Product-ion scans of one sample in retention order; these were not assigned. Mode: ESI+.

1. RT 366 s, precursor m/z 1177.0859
strong (>30%): 369.3507 404.3875 790.7384
weak (<5%): 386.3774

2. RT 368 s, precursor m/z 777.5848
strong (>30%): 592.5345
medium (5-30%): 591.5305
weak (<5%): 636.5037

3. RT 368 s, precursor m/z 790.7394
strong (>30%): 369.3503 605.5395
medium (5-30%): 184.0732 404.3869 603.5316 604.5345 649.5142

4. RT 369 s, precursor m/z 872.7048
strong (>30%): 740.6266 838.5917 872.6989
medium (5-30%): 184.0728 687.6190 738.6158 756.6234 758.6347
weak (<5%): 264.2677 560.5743 576.5661 577.5568 578.5687 837.5944

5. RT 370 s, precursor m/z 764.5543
strong (>30%): 623.4998 706.5336 764.5525
medium (5-30%): 184.0733
weak (<5%): 337.2733 579.5287

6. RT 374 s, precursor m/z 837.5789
strong (>30%): 652.5374 739.6267
medium (5-30%): 184.0729 264.2685 265.2723 559.5709 577.5741 651.5256 696.4874 757.6283
weak (<5%): 208.0011 561.5811 755.5451 819.5692

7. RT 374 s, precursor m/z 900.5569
strong (>30%): 706.5363
medium (5-30%): 184.0741 900.5632

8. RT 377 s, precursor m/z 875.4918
strong (>30%): 195.0365 690.6450 875.4932
medium (5-30%): 591.5325 603.5225 681.5165 689.6397 728.4866 732.5479 815.5211 815.5546 841.6198
weak (<5%): 602.5309 615.5627

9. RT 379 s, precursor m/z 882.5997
strong (>30%): 605.5464 882.5940
medium (5-30%): 865.5736

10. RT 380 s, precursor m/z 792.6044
strong (>30%): 607.5527
medium (5-30%): 605.5480 606.5515

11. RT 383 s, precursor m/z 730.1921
strong (>30%): 184.0730
medium (5-30%): 185.0753 308.2983 712.5699

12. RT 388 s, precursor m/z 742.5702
strong (>30%): 601.5051
medium (5-30%): 184.0723 314.2773 599.4995 600.5011 627.5278
weak (<5%): 313.2704

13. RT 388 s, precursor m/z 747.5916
strong (>30%): 604.5327 747.5887
medium (5-30%): 184.0725
weak (<5%): 185.0754 603.5335 606.5422 729.5810 730.5460

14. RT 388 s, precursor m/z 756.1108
strong (>30%): 184.0733
medium (5-30%): 262.2573 558.5272 576.5209 695.4673 696.4625 697.4830 731.5883 732.5499 734.5367 734.5634 738.5735 738.6100 753.5868

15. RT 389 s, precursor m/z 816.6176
strong (>30%): 631.5614 758.5629
medium (5-30%): 184.0732 675.5304

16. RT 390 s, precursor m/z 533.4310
strong (>30%): 59.0625

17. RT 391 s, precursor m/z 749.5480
strong (>30%): 184.0724 361.2701 362.2750 388.2580 389.2639 608.5090
medium (5-30%): 359.2577 360.2589 390.2793 391.2804 484.2825 485.2877 599.4993 731.5179

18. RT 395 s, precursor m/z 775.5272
strong (>30%): 339.2891 340.2921
medium (5-30%): 338.3054 388.2901 436.2812 437.2841 590.5537 757.5541
weak (<5%): 184.0719 387.2887 507.2885 634.5230 717.5588

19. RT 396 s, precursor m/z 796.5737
strong (>30%): 796.5784
medium (5-30%): 184.0732 655.5596
weak (<5%): 207.9990 262.2545 339.2891 598.5736 616.5969 653.5463 737.4578 761.6093 778.6434 779.6173 784.5770

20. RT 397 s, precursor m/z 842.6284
strong (>30%): 784.5789
medium (5-30%): 184.0732 657.5769

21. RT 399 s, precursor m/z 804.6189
strong (>30%): 619.5626 746.5643
medium (5-30%): 184.0732

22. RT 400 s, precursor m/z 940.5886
strong (>30%): 746.5640 940.5878
medium (5-30%): 184.0728 808.6591
weak (<5%): 906.6273

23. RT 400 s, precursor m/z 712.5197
strong (>30%): 712.5200
medium (5-30%): 325.2716 337.2729 376.2610 388.2612 571.5004
weak (<5%): 251.2352 294.2788 323.2631 339.2836 374.2441 448.2928 462.3138 694.5323

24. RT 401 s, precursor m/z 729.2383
strong (>30%): 184.0731 499.4236 546.5154 549.5383 567.5604
medium (5-30%): 264.2604 264.2682 265.2684 340.2917 390.2747 500.4271 548.5328 566.5399 567.5276

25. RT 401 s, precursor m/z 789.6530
strong (>30%): 731.6001
medium (5-30%): 184.0729 604.5339

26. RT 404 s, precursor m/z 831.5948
strong (>30%): 773.5818 831.5917
medium (5-30%): 184.0730 646.5805 732.5980 772.5780

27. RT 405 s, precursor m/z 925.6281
strong (>30%): 731.6018 793.6699 811.6790 891.6364
medium (5-30%): 184.0728 613.6068 631.6168 925.6288
weak (<5%): 649.6283 792.6662 908.6566

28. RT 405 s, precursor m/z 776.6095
strong (>30%): 385.2732 386.2760 387.2790 391.2795 591.5662 635.5276 718.5698
medium (5-30%): 184.0728 390.2740 392.2822 634.5263
weak (<5%): 340.2937 510.2850 758.5334

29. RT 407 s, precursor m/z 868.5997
strong (>30%): 683.5931 868.5995
medium (5-30%): 810.5964

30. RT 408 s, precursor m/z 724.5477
strong (>30%): 361.2721 364.2598 583.5048
medium (5-30%): 203.1787 279.2677 484.2788
weak (<5%): 266.2838 706.5118

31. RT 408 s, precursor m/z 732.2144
strong (>30%): 184.0730
medium (5-30%): 185.0764

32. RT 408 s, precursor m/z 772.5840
strong (>30%): 772.5779
medium (5-30%): 184.0727 313.2719 337.2719 575.4975 754.6015
weak (<5%): 263.2431 574.5411 591.5491 592.5534 593.5109 760.5800 761.5822 762.5837

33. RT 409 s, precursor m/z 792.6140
strong (>30%): 184.0720 607.5498 651.5251 734.5607
medium (5-30%): 605.5460 606.5510

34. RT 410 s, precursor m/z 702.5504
strong (>30%): 313.2695 561.5172
medium (5-30%): 311.2576 312.2604 314.2751 315.2785 337.2717 338.2769 339.2806 388.2598 389.2625 390.2693 391.2791 392.2807

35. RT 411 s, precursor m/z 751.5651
strong (>30%): 361.2724 362.2759 388.2913 390.2753 391.2786 610.5237
medium (5-30%): 203.1783 364.2592 365.2625 387.2873 484.2780 485.2822 609.5201 733.5312

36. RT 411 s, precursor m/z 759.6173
strong (>30%): 184.0735
medium (5-30%): 185.0755 605.5443

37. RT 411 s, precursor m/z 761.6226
strong (>30%): 184.0726 185.0748
medium (5-30%): 124.9998 184.9623 759.1432
weak (<5%): 86.0981 184.8506 497.3398

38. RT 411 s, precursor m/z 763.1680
strong (>30%): 184.0735 185.0761
medium (5-30%): 186.0777
weak (<5%): 125.0001

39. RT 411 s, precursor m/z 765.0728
strong (>30%): 184.0725 185.0764 186.0779
medium (5-30%): 187.0814 567.5518 584.5547 747.6176 751.5310 762.1391
weak (<5%): 124.9974 762.5976 765.0656

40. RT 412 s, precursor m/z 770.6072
strong (>30%): 184.0730 752.5973 760.5781 761.5831 762.5867 770.5992
medium (5-30%): 262.2522 572.5361 590.5457 629.5352 763.5867
weak (<5%): 185.0765 560.5343 608.5582

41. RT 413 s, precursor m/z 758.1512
strong (>30%): 184.0727
medium (5-30%): 740.6026
weak (<5%): 755.5984

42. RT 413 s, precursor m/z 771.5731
strong (>30%): 184.0727 753.5994 760.5759
medium (5-30%): 262.2531 263.2553 573.5399 591.5504 599.4987 630.5406 723.4879 761.5847 762.5834 763.5905
weak (<5%): 590.5464

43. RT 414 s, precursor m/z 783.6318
strong (>30%): 184.0730 783.6232
medium (5-30%): 600.4998 724.4900
weak (<5%): 146.9814 578.5166 599.4952 723.4829

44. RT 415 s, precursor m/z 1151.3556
strong (>30%): 760.5767 782.5598
medium (5-30%): 184.0727 723.4833 761.5847 783.5552 1151.3594
weak (<5%): 748.5864

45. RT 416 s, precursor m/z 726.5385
strong (>30%): 337.2728 339.2876 388.2591 585.5193 726.5358
medium (5-30%): 265.2521 290.2843 308.2947 390.2756 462.2963 708.5283
weak (<5%): 724.2098

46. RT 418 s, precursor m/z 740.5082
strong (>30%): 264.2667 560.5399 577.5128 578.5471 585.5195 599.5002 697.4771
medium (5-30%): 164.0071 250.2515 252.2691 363.2791 379.2788 548.5377 562.5490

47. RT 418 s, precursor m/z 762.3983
strong (>30%): 184.0731 185.0762
medium (5-30%): 186.0773 385.2717 760.1406
weak (<5%): 124.9999 378.2748

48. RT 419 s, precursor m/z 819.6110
strong (>30%): 634.5809 761.5829
medium (5-30%): 184.0731 633.5781 678.5491 760.5798

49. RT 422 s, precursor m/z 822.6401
strong (>30%): 624.5668 642.5764 804.6292 822.6306
medium (5-30%): 262.2532 264.2679 339.2884
weak (<5%): 480.3062 612.5657 660.5874 764.5980

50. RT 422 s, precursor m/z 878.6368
strong (>30%): 780.6651 878.6284
medium (5-30%): 264.2683 575.5381 600.6067 618.6208 636.6211 798.6799 820.6169
weak (<5%): 791.5464 794.5720 842.5929

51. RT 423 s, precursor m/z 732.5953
strong (>30%): 184.0735 732.5910
medium (5-30%): 313.2730 535.5064 552.5604 553.5162 569.5685 570.5695
weak (<5%): 285.2427 311.2567 550.5541 551.5545 568.5615 591.5292

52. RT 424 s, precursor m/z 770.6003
strong (>30%): 629.5368
medium (5-30%): 184.0730 342.3070 627.5291 628.5336
weak (<5%): 341.3031

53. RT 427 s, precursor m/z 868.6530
strong (>30%): 683.5931 810.5950
medium (5-30%): 184.0739

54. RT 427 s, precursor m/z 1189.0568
strong (>30%): 1120.3547 1120.6897 1183.3760 1183.7124
medium (5-30%): 289.1507 937.1027 1050.1836 1087.3286 1087.6689 1123.7233 1173.2555 1173.7559 1177.6995 1178.0377

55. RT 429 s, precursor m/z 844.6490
strong (>30%): 659.5930 786.5944
medium (5-30%): 184.0738

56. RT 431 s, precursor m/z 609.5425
strong (>30%): 311.2579 312.2615 337.2737 338.2776 574.4889
medium (5-30%): 592.4991

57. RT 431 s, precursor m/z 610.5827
strong (>30%): 59.0634 575.4926 610.5835
medium (5-30%): 264.2685 311.2578 312.2616 313.2662 337.2717 338.2768 339.2800 534.5235 592.5642 593.5023
weak (<5%): 574.5494

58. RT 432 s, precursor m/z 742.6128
strong (>30%): 562.5517 724.6014 742.6027
medium (5-30%): 264.2679 544.5385 601.5229
weak (<5%): 627.5306

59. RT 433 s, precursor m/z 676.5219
strong (>30%): 285.2401 676.5188
medium (5-30%): 313.2732 364.2575 392.2918 535.5013
weak (<5%): 266.2869 279.2643 294.3089 307.2997 312.2863 408.2477 436.2924 658.5063

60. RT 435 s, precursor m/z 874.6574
strong (>30%): 689.6370 775.6018 794.6775 814.4968
medium (5-30%): 184.0737 264.2685 367.1899 614.6217 787.6013
weak (<5%): 592.5687 702.5283 774.5894

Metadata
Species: Mus musculus
Treatment: high-fat diet (54% kcal lard)
Method: QTOF positive mode
Genotype: db/+ heterozygote
Strain: BKS (C57BLKS/J)
Material: sciatic nerve
Time: 36 weeks of age
Title: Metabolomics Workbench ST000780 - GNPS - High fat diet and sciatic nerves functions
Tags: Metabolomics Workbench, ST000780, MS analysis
